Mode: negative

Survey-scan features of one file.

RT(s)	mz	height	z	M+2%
1049	727.486	1.3e1	-	-
1049	916.656	1.2e1	-	-
1049	821.519	1.2e1	-	-
1049	312.832	1.2e1	-	-
1050	711.511	1.5e1	-	-
1050	645.526	1.4e1	-	-
1050	684.458	1.2e1	-	-
1051	118.900	3.4e1	-	-
1051	137.893	2.1e1	-	-
1051	232.823	1.4e1	-	-
1051	325.180	3.0e1	-	-
1051	293.178	1.6e1	-	-
1051	145.923	1.4e1	-	-
1051	714.189	1.1e1	-	-
1051	764.579	9.1e0	-	-
1052	132.899	2.2e1	-	-
1052	655.482	1.3e1	-	-
1052	395.266	1.1e1	-	-
1052	201.855	3.5e1	-	-
1052	885.678	2.1e1	-	-
1052	120.900	1.2e1	-	-
1052	718.958	6.9e0	-	-
1052	1003.272	5.1e0	-	-
1053	915.658	2.7e1	-	-
1053	220.825	2.1e1	-	-
1053	625.440	1.2e1	-	-
1053	627.460	1.2e1	-	-
1053	639.513	1.1e1	-	-
1055	671.500	2.1e1	-	-
1055	102.934	1.4e1	-	-
1055	493.362	1.1e1	-	-
1056	721.514	1.4e1	-	-
1056	136.860	2.0e1	-	-
1056	437.329	1.6e1	-	-
1056	203.869	1.2e1	-	-
1057	339.197	2.4e1	-	-
1057	182.989	1.7e1	-	-
1057	765.436	7.1e0	-	-
1057	481.330	3.8e1	-	-
1057	221.804	2.9e1	-	-
1057	925.219	2.2e1	-	-
1057	132.926	9.8e0	-	-
1057	760.603	7.1e0	-	-
1058	671.511	1.6e1	-	-
1059	118.924	1.4e1	-	-
1059	473.256	2.8e1	-	-
1059	683.476	2.4e1	-	-
1059	871.641	1.2e1	-	-
1060	529.419	3.2e1	-	-
1060	572.418	1.8e1	-	-
1060	225.800	1.7e1	-	-
1060	765.572	1.2e1	-	-
1060	645.483	1.1e1	-	-
1060	452.338	9.7e0	-	-
1060	196.865	5.1e0	-	-
1060	724.583	1.4e1	-	-
1061	118.901	2.4e1	-	-
1061	127.896	7.1e0	-	-
1061	1119.838	1.4e1	-	-
1061	917.656	1.2e1	-	-
1061	120.898	1.1e1	-	-
1061	573.176	9.1e0	-	-
1061	781.593	8.1e0	-	-
1062	681.523	2.2e1	-	-
1062	670.508	1.7e1	-	-
1062	901.655	1.2e1	-	-
1063	467.314	2.4e1	-	-
1063	915.672	2.1e1	-	-
1063	667.507	1.5e1	-	-
1063	493.375	7.1e0	-	-
1064	685.494	1.5e1	-	-
1064	184.862	1.0e1	-	-
1065	229.902	9.1e0	-	-
1065	615.414	7.7e0	-	-
1065	613.426	2.7e1	-	-
1065	714.177	1.3e1	-	-
1065	573.419	8.1e0	-	-
1066	135.895	3.9e1	-	-
1067	493.362	1.0e1	-	-
1067	125.927	3.2e1	-	-
1067	713.165	1.8e1	-	-
1068	837.588	5.1e0	-	-
1072	129.868	3.0e1	-	-
1073	332.695	1.8e1	-	-
1074	244.796	2.8e1	-	-
1075	122.891	2.6e1	-	-
1075	550.631	2.3e1	-	-
1075	130.873	1.4e1	-	-
1076	796.513	2.2e1	-	-
1076	165.845	2.1e1	-	-
1076	135.898	3.0e1	-	-
1076	180.859	2.6e1	-	-
1076	425.688	1.6e1	-	-
1077	414.752	3.2e1	-	-
1077	742.553	2.7e1	-	-
1077	763.517	2.0e1	-	-
1077	654.638	3.6e1	-	-
1077	537.709	3.6e1	1	-
1077	328.800	2.2e1	-	-
1077	790.550	2.1e1	-	-
1077	187.850	1.4e1	-	-
1077	730.508	1.3e1	-	-
1078	658.644	3.4e1	-	-
1078	100.932	3.0e1	-	-
1078	644.624	2.7e1	-	-
1078	683.609	2.7e1	-	-
1078	706.603	2.6e1	-	-
1078	605.676	2.4e1	-	-
1078	182.895	3.3e1	-	-
1078	336.791	2.8e1	-	-
1078	843.486	2.6e1	-	-
1078	673.610	2.5e1	-	-
1078	378.778	2.4e1	-	-
1078	445.740	1.5e1	-	-
1079	533.712	3.4e1	-	-
1079	103.920	3.0e1	-	-
1079	515.688	2.7e1	-	-
1079	582.704	2.6e1	-	-
1079	363.785	2.3e1	-	-
1079	330.799	1.9e1	-	-
1079	252.832	3.0e1	-	-
1079	129.880	2.8e1	-	-
1079	480.708	2.7e1	-	-
1079	675.607	2.4e1	-	-
1079	208.841	2.2e1	-	-
1079	290.799	2.0e1	-	-
1079	117.933	2.0e1	-	-
1080	539.710	3.5e1	-	-
1080	335.796	2.4e1	-	-
1080	289.797	2.0e1	-	-
1080	260.865	2.0e1	-	-
1080	630.628	1.8e1	-	-
1080	101.939	1.8e1	-	-
1080	542.714	1.4e1	-	-
1080	658.629	3.3e1	-	-
1080	672.628	2.0e1	-	-
1080	529.702	1.7e1	-	-
1080	786.555	1.7e1	-	-
1081	342.805	2.1e1	-	-
1081	581.645	1.8e1	-	-
1081	574.695	1.7e1	-	-
1081	336.857	3.8e1	-	-
1081	480.722	3.1e1	-	-
1081	190.874	1.8e1	-	-
1081	254.821	1.7e1	-	-
1081	461.775	1.7e1	-	-
1081	567.698	1.3e1	-	-
1081	634.633	9.1e0	-	-
1082	420.787	3.8e1	-	-
1082	759.568	3.6e1	-	-
1082	523.713	2.2e1	-	-
1082	655.629	2.1e1	-	-
1082	703.601	1.9e1	-	-
1082	377.795	1.9e1	-	-
1082	398.763	1.0e1	-	-
1082	683.634	2.7e1	-	-
1082	543.694	1.7e1	-	-
1082	470.765	1.7e1	-	-
1082	540.696	1.3e1	-	-
1083	435.720	2.9e1	-	-
1083	558.684	1.9e1	-	-
1083	790.533	1.6e1	-	-
1083	183.015	1.5e1	-	-
1083	676.618	8.1e0	-	-
1083	638.646	3.0e1	-	-
1083	611.708	2.0e1	-	-
1083	100.927	2.0e1	-	-
1083	191.926	1.3e1	-	-
1084	687.627	3.8e1	-	-
1084	291.807	2.0e1	-	-
1084	556.680	1.8e1	-	-
1084	308.858	1.7e1	-	-
1084	506.708	1.3e1	-	-
1084	144.946	1.1e1	-	-
1084	607.646	1.1e1	-	-
1084	134.982	8.5e0	-	-
1085	788.546	2.2e1	-	-
1085	521.725	2.0e1	-	-
1085	387.785	1.0e1	-	-
1085	554.715	3.1e1	-	-
1085	703.620	2.2e1	-	-
1085	188.934	1.4e1	-	-
1086	297.828	2.1e1	-	-
1086	457.765	1.6e1	-	-
1086	523.684	1.4e1	-	-
1086	833.540	1.2e1	-	-
1086	145.931	3.8e1	-	-
1086	829.509	8.1e0	-	-
1087	379.775	2.5e1	-	-
1087	526.708	1.3e1	-	-
1087	533.700	1.7e1	-	-
1087	523.698	1.4e1	-	-
1087	599.717	1.2e1	-	-
1087	158.938	6.1e0	-	-
1088	408.789	3.0e1	-	-
1088	609.659	2.0e1	-	-
1088	130.884	1.8e1	-	-
1088	290.801	1.6e1	-	-
1088	152.895	2.5e1	-	-
1088	358.809	8.4e0	-	-
1089	100.932	1.4e1	-	-
1089	186.877	1.3e1	-	-
1089	573.686	8.1e0	-	-
1089	182.896	5.1e0	-	-
1089	788.579	1.3e1	-	-
1089	574.674	1.2e1	-	-
1090	129.885	1.5e1	-	-
1090	206.972	1.2e1	-	-
1090	346.788	1.1e1	-	-
1090	539.724	1.1e1	-	-
1090	160.890	9.7e0	-	-
1090	650.624	7.1e0	-	-
1090	469.770	3.4e1	-	-
1090	687.615	1.2e1	-	-
1090	810.516	6.1e0	-	-
1091	424.782	3.1e1	-	-
1091	566.707	1.6e1	-	-
1091	508.705	1.4e1	-	-
1091	101.941	1.1e1	-	-
1091	456.743	1.0e1	-	-
1091	571.706	8.7e0	-	-
1091	790.539	8.1e0	-	-
1092	408.791	1.8e1	-	-
1092	605.674	8.1e0	-	-
1092	533.690	1.1e1	-	-
1092	128.924	6.1e0	-	-
1092	389.806	4.1e0	-	-
1093	570.693	3.1e1	-	-
1093	145.925	2.1e1	-	-
1093	525.699	1.6e1	-	-
1093	234.906	8.1e0	-	-
1094	183.013	2.6e1	-	-
1094	100.929	8.1e0	-	-
1094	157.925	5.1e0	-	-
1094	176.856	5.1e0	-	-
1094	116.927	2.0e1	-	-
1094	190.875	1.2e1	-	-
1094	363.792	1.1e1	-	-
1095	294.842	7.8e0	-	-
1095	320.804	4.1e0	-	-
1095	180.901	1.0e1	-	-
1096	558.667	7.5e0	-	-
1096	374.786	6.1e0	-	-
1097	453.776	2.5e1	-	-
1097	103.918	2.4e1	-	-
1097	554.706	1.4e1	-	-
1097	496.712	1.4e1	-	-
1097	136.909	1.1e1	-	-
1097	305.864	7.1e0	-	-
1097	171.866	5.1e0	-	-
1097	100.932	8.0e0	-	-
1098	264.878	6.7e0	-	-
1098	788.548	3.0e0	-	-
1099	134.990	8.3e0	-	-
1099	482.777	6.1e0	-	-
1099	642.670	4.1e0	-	-
1100	183.010	1.9e1	-	-
1100	105.933	1.2e1	-	-
1100	180.897	1.2e1	-	-
1100	118.941	8.1e0	-	-
1100	161.891	7.1e0	-	-
1101	218.863	2.6e1	-	-
1101	408.782	1.4e1	-	-
1101	129.884	9.7e0	-	-
1101	699.638	5.1e0	-	-
1102	146.885	9.7e0	-	-
1103	145.929	2.0e1	-	-
1103	365.818	3.0e0	-	-
1103	140.895	2.0e0	-	-
1103	369.748	3.0e0	-	-
1104	183.017	2.0e1	-	-
1104	230.865	9.1e0	-	-
1104	574.675	7.1e0	-	-
1104	158.895	5.1e0	-	-
1104	134.881	5.0e0	-	-
1104	252.830	4.1e0	-	-
1104	303.795	4.1e0	-	-
1104	531.659	4.1e0	-	-
1104	653.607	2.0e0	-	-
1104	156.895	1.0e1	-	-
1104	150.909	9.5e0	-	-
1104	113.940	2.0e0	-	-
1105	262.857	2.8e1	-	-
1105	174.875	2.1e1	-	-
1105	182.896	5.1e0	-	-
1105	159.898	4.1e0	-	-
1105	163.840	4.1e0	-	-
1105	415.757	4.1e0	-	-
1105	276.796	3.0e0	-	-
1105	187.846	2.0e0	-	-
1105	615.678	1.3e1	-	-
1105	609.658	9.1e0	-	-
1105	421.787	5.1e0	-	-
1106	379.793	1.1e1	-	-
1106	180.891	8.1e0	-	-
1106	695.627	3.0e0	-	-
1106	215.785	3.0e0	-	-
1107	206.971	1.9e1	-	-
1107	602.696	3.0e0	-	-
1108	307.856	2.7e1	-	-
1108	178.974	1.2e1	-	-
1108	161.895	7.1e0	-	-
1108	234.915	4.1e0	-	-
1109	531.678	3.2e0	-	-
1109	148.894	5.1e0	-	-
1109	571.677	4.1e0	-	-
1109	556.694	3.0e0	-	-
1109	170.868	3.0e0	-	-
1110	424.764	1.0e1	-	-
1110	101.943	7.9e0	-	-
1110	526.670	4.1e0	-	-
1110	572.674	3.0e0	-	-
1110	103.919	2.1e1	-	-
1110	216.816	5.1e0	-	-
1110	118.941	4.1e0	-	-
1110	419.769	3.0e0	-	-
1111	388.797	4.1e0	-	-
1111	395.828	4.1e0	-	-
1112	484.794	3.0e0	-	-
1112	174.879	1.6e1	-	-
1112	160.893	1.1e1	-	-
1112	148.902	5.1e0	-	-
1113	130.883	4.3e0	-	-
1113	538.709	4.1e0	-	-
1113	574.733	2.0e0	-	-
1113	159.891	1.3e1	-	-
1113	188.936	5.1e0	-	-
1113	338.844	3.0e0	-	-
1114	183.013	2.2e1	-	-
1114	145.930	1.6e1	-	-
1114	531.693	4.1e0	-	-
1114	162.896	1.4e1	-	-
1114	164.897	7.1e0	-	-
1115	117.933	5.1e0	-	-
1115	207.920	5.1e0	-	-
1115	206.970	1.5e1	-	-
1115	115.923	4.7e0	-	-
1115	180.838	4.1e0	-	-
1116	101.941	5.1e0	-	-
1116	162.891	1.4e1	-	-
1116	367.832	4.1e0	-	-
1116	543.720	2.0e0	-	-
1117	307.855	2.3e1	-	-
1117	161.896	6.1e0	-	-
1117	147.892	4.6e0	-	-
1117	585.679	2.0e0	-	-
1117	173.868	2.6e1	-	-
1117	116.926	1.5e1	-	-
1117	150.912	1.0e1	-	-
1117	205.859	2.0e0	-	-
1117	546.714	2.0e0	-	-
1118	152.899	1.9e1	-	-
1118	162.982	2.0e1	-	-
1119	174.873	1.7e1	-	-
1120	178.979	1.4e1	-	-
1120	164.898	7.1e0	-	-
1120	210.950	5.1e0	-	-
1121	480.721	5.1e0	-	-
1122	263.871	2.4e1	-	-
1122	262.855	1.5e1	-	-
1122	117.939	3.0e0	-	-
1122	156.895	5.1e0	-	-
1123	183.016	1.7e1	-	-
1123	323.899	3.0e0	-	-
1123	103.922	1.5e1	-	-
1124	263.860	2.2e1	-	-
1124	150.916	1.0e1	-	-
1124	151.923	3.0e0	-	-
1125	334.786	7.8e0	-	-
1125	146.896	7.1e0	-	-
1125	546.712	3.0e0	-	-
1126	100.960	3.0e0	-	-
1126	178.972	1.3e1	-	-
1126	134.867	5.4e0	-	-
1126	482.816	3.7e0	-	-
1126	611.140	2.0e0	-	-
1126	128.882	2.0e0	-	-
1127	245.804	6.1e0	-	-
1127	296.814	3.0e0	-	-
1127	161.894	8.6e0	-	-
1127	115.923	4.2e0	-	-
1127	136.860	2.0e0	-	-
1128	160.892	9.1e0	-	-
1128	336.872	8.9e0	-	-
1128	344.865	4.1e0	-	-
1128	217.863	1.8e1	-	-
1128	773.563	2.0e0	-	-
1129	183.013	2.1e1	-	-
1129	387.773	3.0e0	-	-
1129	129.877	4.1e0	-	-
1130	146.886	7.1e0	-	-
1130	164.895	7.1e0	-	-
1130	156.889	7.1e0	-	-
1131	716.639	3.0e0	-	-
1131	173.872	1.7e1	-	-
1132	465.779	2.0e0	-	-
1132	105.937	7.1e0	-	-
1132	334.740	3.8e0	-	-
1133	116.927	1.2e1	-	-
1133	161.893	9.1e0	-	-
